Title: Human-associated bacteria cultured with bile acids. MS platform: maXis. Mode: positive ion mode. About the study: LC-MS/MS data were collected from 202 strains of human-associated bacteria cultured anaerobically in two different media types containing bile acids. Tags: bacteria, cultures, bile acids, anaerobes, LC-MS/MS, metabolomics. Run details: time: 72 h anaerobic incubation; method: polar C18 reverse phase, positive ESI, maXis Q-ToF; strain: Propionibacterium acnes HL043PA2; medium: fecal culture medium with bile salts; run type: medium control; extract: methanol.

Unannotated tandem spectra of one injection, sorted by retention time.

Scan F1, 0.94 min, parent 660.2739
97.0284:18 98.0318:6 112.0522:9 114.8467:4 115.0401:23 129.1017:7 152.0540:14 182.1159:10 200.1313:9 218.1341:9 228.1201:10 229.0568:5 229.1275:8 246.1315:100 247.1370:7 264.1460:8 286.0580:4 358.0995:5 365.7446:6 378.1781:19 396.1889:7 403.1866:4 417.1821:6 419.0552:6 430.9771:5 432.1873:5 434.1850:5 485.2865:5 510.2152:9 513.1027:4 534.6810:4 540.3001:5 540.7742:5 642.2612:4 656.0283:6 657.3117:4

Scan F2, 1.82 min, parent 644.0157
81.0308:9 110.0740:10 173.0714:10 187.0210:10 213.0380:8 227.1802:9 247.0729:8 265.0768:8 271.1870:8 277.1237:10 288.0913:8 316.1529:8 322.1002:15 348.0587:9 416.1349:12 435.1986:9 439.1572:8 448.0141:8 459.6693:10 485.1342:8 487.7581:12 514.1336:13 531.0295:9 540.0267:13 543.9421:13 546.5710:11 550.0729:15 567.0988:10 568.0952:14 569.1354:7 602.0164:11 622.0217:8 634.7572:8 640.7435:12 642.2590:9 644.0143:100

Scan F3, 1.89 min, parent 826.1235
146.0612:4 188.0721:25 189.0737:7 205.0943:14 540.0156:3 622.0272:100 623.0289:12 624.0320:3

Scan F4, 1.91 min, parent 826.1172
146.0597:5 159.0886:4 188.0713:42 189.0715:10 205.0976:13 250.0627:4 424.0178:3 622.0294:100 623.0294:23 684.9917:3

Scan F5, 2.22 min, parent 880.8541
97.0297:26 112.0517:10 136.0589:11 152.0567:14 179.0923:10 209.0594:10 286.1383:28 318.1461:11 339.0537:10 444.1766:14 445.1789:10 464.1581:11 496.2117:10 506.2368:10 559.2169:11 614.7270:12 622.0283:17 624.2141:10 659.7712:14 661.1592:10 722.2996:11 760.2260:10 775.3196:14 787.8239:56 788.3401:35 788.8240:30 800.3015:11 840.3497:11 841.3490:12 861.3564:11 865.0080:11 873.3384:12 878.3722:11 878.9561:13 879.1130:10 880.8550:100

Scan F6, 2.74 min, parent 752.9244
86.0959:27 98.0315:12 169.1388:12 207.1134:12 215.1420:100 216.1439:17 226.1201:16 230.1158:17 233.1691:13 279.1038:12 316.1829:26 325.1510:13 344.1844:25 426.2690:16 453.2455:23 465.2379:31 470.2324:14 480.2503:12 489.1570:13 489.2361:14 519.3104:16 533.7817:13 537.3145:12 541.2568:13 541.3218:12 575.2880:14 588.3046:47 603.5228:13 636.3399:27 638.3533:19 646.4003:14 648.7729:13 652.3008:15 653.3633:55 662.5530:17 750.3836:13

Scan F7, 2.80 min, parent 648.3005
86.0963:53 138.0911:18 260.1173:14 263.1391:15 266.1524:30 279.0363:14 283.1194:14 298.1237:14 326.1455:15 338.6578:14 358.1735:16 358.2131:14 426.1783:14 426.2116:17 457.8924:14 481.1945:20 509.5663:20 528.2740:31 540.9410:18 545.1836:14 546.2655:18 549.2570:14 572.2721:33 572.6058:24 572.8898:14 600.6384:42 600.9666:20 601.3038:28 609.6267:19 609.9594:29 610.3036:26 615.6404:100 615.9808:50 616.3104:24 629.3294:22 648.3010:45

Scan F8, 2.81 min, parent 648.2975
86.0990:37 87.0992:20 120.0829:16 141.0684:15 155.0861:14 155.1147:16 175.0869:15 186.1264:20 229.1517:15 263.1359:18 329.1880:15 334.6558:26 353.6939:24 365.1521:17 383.1606:16 430.7442:16 431.6976:20 463.9017:25 512.8208:15 528.2835:17 549.9436:14 560.5880:14 572.2704:38 573.2585:24 589.2798:15 600.9687:96 601.2906:15 612.2967:15 615.6408:100 615.9775:79 616.6353:26 616.9861:25 628.3209:18 630.3328:19 639.2964:18 648.3024:25

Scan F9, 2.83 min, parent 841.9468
86.0993:8 120.0823:17 136.0772:16 173.0907:12 183.1477:21 189.0952:7 211.1408:8 217.1366:7 219.1407:8 303.0855:9 337.1896:25 365.1032:7 365.1824:14 394.2095:12 400.1363:7 405.7241:8 415.2369:11 422.2054:100 433.2411:7 498.1043:7 507.3047:12 522.0588:7 530.2836:17 535.2827:23 536.2922:22 537.3031:11 539.5189:8 574.8087:12 584.3303:8 685.1627:10 711.3194:9 734.3527:8 740.6904:8 796.3957:8 818.4221:7 819.2130:7

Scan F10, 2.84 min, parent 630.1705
129.1009:10 153.0182:15 177.0530:18 179.0294:6 195.0276:7 217.1332:8 228.0364:7 281.1271:6 301.0677:18 303.0864:100 304.0926:28 316.1574:6 325.0695:18 326.0722:17 331.0658:12 331.1003:99 334.0783:9 337.0526:10 341.0328:14 377.0558:10 383.2106:8 395.0550:9 401.0699:8 406.1906:6 422.2218:10 423.0666:6 461.0779:10 476.1219:40 483.1114:22 484.3126:8 485.1231:8 486.0802:6 487.1189:18 503.0835:11 504.0863:7 572.7023:6

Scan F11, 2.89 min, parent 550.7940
84.0428:27 86.0963:28 132.0795:14 136.0755:44 213.0853:56 230.1150:100 231.1175:40 240.1719:12 245.1322:22 252.1339:24 253.1506:11 261.1617:11 306.8609:12 313.1624:16 322.1812:13 325.1387:13 331.1987:16 337.2188:23 338.6612:12 365.2154:35 366.2219:15 399.2117:15 413.8746:11 418.2520:13 420.9337:13 431.9367:13 435.2728:15 437.8644:15 443.2180:11 464.1685:14 491.3087:17 492.3552:15 512.8095:12 519.3235:33 526.2554:11 548.3615:17

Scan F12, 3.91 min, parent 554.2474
85.0864:3 95.0623:4 110.0696:6 150.0979:3 155.0902:2 184.0746:3 185.1269:2 220.9388:3 222.1502:2 240.0735:3 261.1557:2 306.8967:3 316.1306:2 334.8822:4 358.9136:3 362.6971:3 366.2638:3 376.9663:4 391.7988:3 394.2147:4 413.2491:2 435.2720:3 459.7615:3 460.2742:2 472.5350:5 502.2630:2 512.0419:4 518.2153:3 518.2515:3 519.2145:5 531.2672:2 536.2313:11 537.2417:5 538.2258:2 541.0326:3 554.2462:100

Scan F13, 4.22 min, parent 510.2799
79.0529:6 86.0969:11 159.1150:6 170.9270:6 183.0180:4 188.9162:9 200.9625:6 226.1625:9 239.0422:5 270.8955:6 291.2041:8 299.0182:4 306.1396:6 306.8955:11 316.8664:7 318.8737:4 330.9370:8 343.8957:8 353.0124:6 354.9053:7 374.8930:6 385.8543:7 394.8911:5 394.9115:5 403.9813:7 407.8131:9 422.1300:5 454.1996:5 456.2524:14 474.2318:7 475.2689:6 481.8324:5 492.2582:9 505.2714:5 507.2784:8 510.2796:100

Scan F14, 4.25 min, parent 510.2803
91.0566:9 120.0061:5 219.0897:5 236.0922:6 240.0356:5 240.9093:6 268.8959:5 277.0989:6 283.1063:5 288.9183:6 294.0746:6 296.9831:5 306.8540:8 306.9335:4 310.8640:7 316.8696:4 322.1411:7 335.9937:8 336.1493:5 346.9080:5 347.1108:6 358.8788:5 360.2000:7 365.2555:6 373.7911:4 396.8323:5 396.8632:4 412.9032:5 417.1666:6 454.1764:6 456.2338:7 457.2512:6 464.2052:6 474.2542:11 504.2582:7 510.2766:100

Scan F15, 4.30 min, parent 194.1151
77.0410:11 95.0841:7 97.9898:5 107.0503:29 108.0529:7 113.9681:9 124.1095:6 129.9554:8 133.0655:8 135.0425:100 136.0459:15 144.9614:6 149.1335:6

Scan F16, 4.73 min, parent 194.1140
105.0452:7 105.0749:10 107.0483:52 135.0448:100 135.0883:4 136.0471:19 136.0851:8 194.1164:13

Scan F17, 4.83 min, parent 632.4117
245.1541:3 337.2524:4 355.2633:100 356.2666:35 357.2680:5 373.2734:24 374.2759:4 431.2777:28 432.2820:4 447.2432:14 448.2432:6 465.2531:23 466.2566:7 467.2570:3 483.2680:6

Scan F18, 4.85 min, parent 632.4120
337.2502:5 355.2637:100 356.2663:23 373.2721:17 374.2783:6 428.2697:3 431.2787:28 447.2411:14 448.2437:7 465.2530:20 466.2565:6 483.2619:4

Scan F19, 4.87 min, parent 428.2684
213.1652:5 245.1526:6 259.1676:3 337.2571:4 355.2631:100 356.2663:29 357.2691:4 373.2737:6

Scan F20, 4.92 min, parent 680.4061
141.0693:10 217.1296:10 228.1842:7 268.1886:7 274.1513:8 319.2434:7 337.2667:13 355.2198:11 355.2676:100 356.2298:7 356.2685:33 373.2758:53 392.7581:7 428.2635:8 433.2553:7 437.2709:18 437.7661:10 438.0384:9 439.2754:7 447.2594:13 447.3549:8 448.2614:9 456.7402:8 465.2497:38 466.2498:18 466.7531:10 476.2515:10 506.2188:12 516.2339:10 579.8402:7 580.9520:9 614.4008:20 632.4120:20 637.2520:7 642.3840:7 660.3849:7

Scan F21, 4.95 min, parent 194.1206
77.0368:11 94.0263:6 106.0772:7 107.0505:56 107.0872:5 108.0525:11 109.9253:5 116.9252:6 134.9840:4 135.0449:100 137.0478:4 137.1782:5 150.0697:5 154.9388:7 188.9740:5

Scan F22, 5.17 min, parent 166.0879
84.9600:100 102.9688:5 103.0514:12 120.0800:19 124.0916:15

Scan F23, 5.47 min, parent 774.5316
80.9490:7 128.9576:7 135.0078:7 167.1155:9 169.1345:6 184.0699:9 196.9375:5 200.1129:5 203.0642:8 210.1250:5 220.8762:6 226.9527:6 263.9230:5 352.8980:6 382.8769:6 394.9206:9 405.1915:5 410.8698:5 418.1114:5 429.2271:6 434.8836:6 436.8691:9 437.1995:100 437.7620:6 438.1984:26 439.1996:12 455.3289:8 458.9065:6 462.8803:6 504.8925:8 537.1348:5 572.9864:7 585.2484:5 635.0944:6 732.7966:5 772.7258:5

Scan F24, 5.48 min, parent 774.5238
79.9394:4 90.9767:4 102.1273:4 120.0826:5 128.9556:5 157.0860:4 158.9634:14 200.1054:3 216.9287:4 218.9169:4 227.1330:4 275.1538:4 282.9083:5 288.1556:5 288.9207:4 323.0788:3 343.1827:4 361.3254:4 425.8600:5 434.8653:3 437.1955:100 438.1978:32 439.1985:5 470.8275:4 477.8678:5 493.1017:4 507.0930:4 548.0288:3 551.0019:4 589.1461:4 595.0890:4 603.8251:3 645.0679:4 651.3492:4 750.9591:3 774.5214:4

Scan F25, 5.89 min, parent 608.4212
215.1790:3 261.1863:3 275.2012:4 339.2687:7 357.2793:100 358.2812:33 359.2862:4 394.7593:4 412.2750:5 412.7734:3 413.2373:5 431.2469:16 432.2496:5 449.2599:31 450.2601:4 467.2669:13

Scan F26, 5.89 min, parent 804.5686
415.2822:100 416.2853:19 433.2925:15 434.2958:3

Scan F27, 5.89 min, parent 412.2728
83.0852:3 107.0833:5 119.0822:4 121.0976:4 133.0683:7 133.0982:7 136.1182:4 149.1310:13 161.1387:4 167.1051:4 183.1573:4 187.1451:4 189.1641:3 191.1475:3 193.1222:4 195.1387:4 197.1470:3 209.1519:6 215.1781:7 216.1797:4 217.1891:3 221.1510:5 227.1855:3 229.1519:3 235.1814:3 249.1866:8 275.1996:15 276.1995:5 280.2771:4 321.2693:4 339.2603:3 357.2799:100 358.2817:22 395.2199:8 397.2690:3 409.1806:4

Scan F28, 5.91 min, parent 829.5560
415.2825:8 437.1927:20 437.2638:100 438.1951:8 438.2657:30 439.2610:5 455.2694:3 825.5335:3

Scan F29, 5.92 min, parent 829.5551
415.2791:6 437.1949:33 437.2640:100 438.1966:7 438.2659:31 439.2694:5 455.2770:4 829.5549:7

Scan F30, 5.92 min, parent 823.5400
205.1446:5 357.2651:5 358.2855:7 415.2794:22 416.2877:13 429.2247:5 431.2541:29 432.2520:6 433.2285:5 437.1945:37 437.2630:71 437.3577:4 438.2597:5 447.7752:4 449.2620:39 450.2490:6 453.1192:5 467.2614:35 478.3011:4 496.2810:4 517.1353:5 517.3003:4 535.2487:5 538.2795:5 562.8407:5 583.3682:5 609.3884:4 618.3711:6 627.3877:19 627.8942:15 628.3929:12 628.8979:10 629.3937:5 675.8733:8 817.4086:6 823.5375:100

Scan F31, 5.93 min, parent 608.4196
135.1162:5 161.1342:3 163.1487:3 195.1384:8 215.1782:4 221.1566:3 357.2767:100 358.2833:25 403.2644:4 403.7686:4 412.2777:7 412.7752:3 413.2365:5 431.2501:20 449.2570:21 450.2658:7 467.2688:10 468.2784:6

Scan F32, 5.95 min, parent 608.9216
135.1153:3 215.1788:5 339.2675:4 357.2781:100 358.2823:29 404.2744:3 412.7738:6 431.2464:14 432.2509:4 449.2544:17 450.2646:10 467.2685:13 468.2737:5

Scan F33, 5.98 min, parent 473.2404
80.9491:35 82.9445:19 84.0812:9 113.0577:9 140.0681:29 273.1076:9 357.2838:5 395.2306:14 396.2276:8 413.2353:41 415.2821:100 416.2791:19 417.2896:9 429.2263:8 431.2448:54 432.2313:19 433.2914:20 434.3071:9 437.2682:25 438.2740:7 438.3207:6 449.2543:37 457.2864:9 467.2579:10 470.2832:5

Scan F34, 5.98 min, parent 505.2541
179.0659:10 263.1038:5 305.1438:6 317.1475:6 323.1523:8 345.1789:5 378.2987:8 395.2303:13 397.2642:7 402.1719:6 415.2676:10 415.4586:7 419.2460:7 421.2154:12 434.2791:7 437.2634:100 438.2706:25 440.9084:7 449.2569:46 455.2737:9 468.2700:7

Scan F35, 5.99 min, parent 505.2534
149.1385:6 185.8848:4 202.1502:10 226.9532:5 379.2532:6 412.2071:7 413.2322:6 415.2822:7 424.2088:4 429.1028:4 430.9345:5 431.2526:14 431.4227:4 432.2402:6 433.2847:8 437.2032:6 437.2664:100 438.0620:10 438.1952:10 438.2609:25 439.2735:6 449.2648:11 460.2433:6 467.2639:11 469.1502:8 471.2605:8

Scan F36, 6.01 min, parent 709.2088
90.9786:11 184.0755:12 230.0209:13 236.9193:10 247.0816:6 254.9035:7 263.1032:12 372.8955:16 374.0117:10 409.7303:14 431.2373:11 437.2620:100 438.2669:12 440.6973:6 440.8589:8 480.2435:6 495.2125:9 505.2491:36 506.2538:12 506.9581:10 508.2670:7 510.8727:8 521.4006:6 556.7067:9 559.2457:8 573.2443:16 574.2690:15 583.8957:8 590.1339:9 595.9019:11 601.0017:6 619.1714:6 649.1973:13 669.1715:6 682.7210:8 691.8713:6

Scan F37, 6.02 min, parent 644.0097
82.9462:10 181.1544:7 184.8924:6 200.9598:8 209.0032:6 219.0095:6 220.9298:7 226.9527:18 236.9017:12 236.9249:7 307.0147:15 323.1553:6 332.8888:14 377.2410:6 378.9146:6 400.8863:10 412.8398:6 415.2764:12 437.2670:100 438.2703:30 441.2651:10 468.0311:7 505.2598:35 507.2645:7 529.1856:7 536.2004:8 546.1683:10 548.2535:8 555.2276:7 563.2064:6 573.2345:6 574.2404:10 582.8282:9 599.1522:7 609.3901:7 644.0118:12

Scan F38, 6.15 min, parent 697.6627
90.9757:7 158.9601:10 183.0070:13 200.9447:8 202.9505:6 226.9556:24 227.9526:9 311.8301:8 317.1119:6 336.9303:6 346.8517:11 360.0047:10 360.3243:100 361.1434:8 361.3273:51 362.8624:6 363.1411:10 366.8832:14 402.8407:10 406.8951:13 407.0938:7 415.2861:13 422.8967:15 424.8509:8 430.8551:11 434.8868:10 438.3017:9 447.2258:14 454.9641:6 464.9068:8 495.2448:7 506.2519:6 584.0239:10 584.8279:8 650.7708:7 695.4611:9

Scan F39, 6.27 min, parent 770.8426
90.9769:26 158.9625:18 166.9315:8 184.0719:11 200.9499:5 226.9497:35 232.9191:6 242.9397:8 244.9778:10 294.8578:6 294.9219:10 304.0646:7 312.2329:10 326.9314:7 336.9265:5 362.9224:9 377.0586:8 411.2797:9 433.3331:12 437.1931:100 438.1913:18 438.2741:5 445.3359:6 542.3171:5 543.0857:10 628.7751:5 634.1835:7 636.8621:5 638.9678:8 688.9924:5 728.1176:7 754.4492:6

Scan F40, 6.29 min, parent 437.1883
82.9465:57 100.0763:44 128.9537:64 158.9747:34 160.9795:100 170.1053:59 178.9718:89 184.8891:74 186.8954:57 188.9193:98 232.9810:75 234.9039:49 298.2606:51 315.0953:38 340.3200:75 371.1678:39 377.2527:51
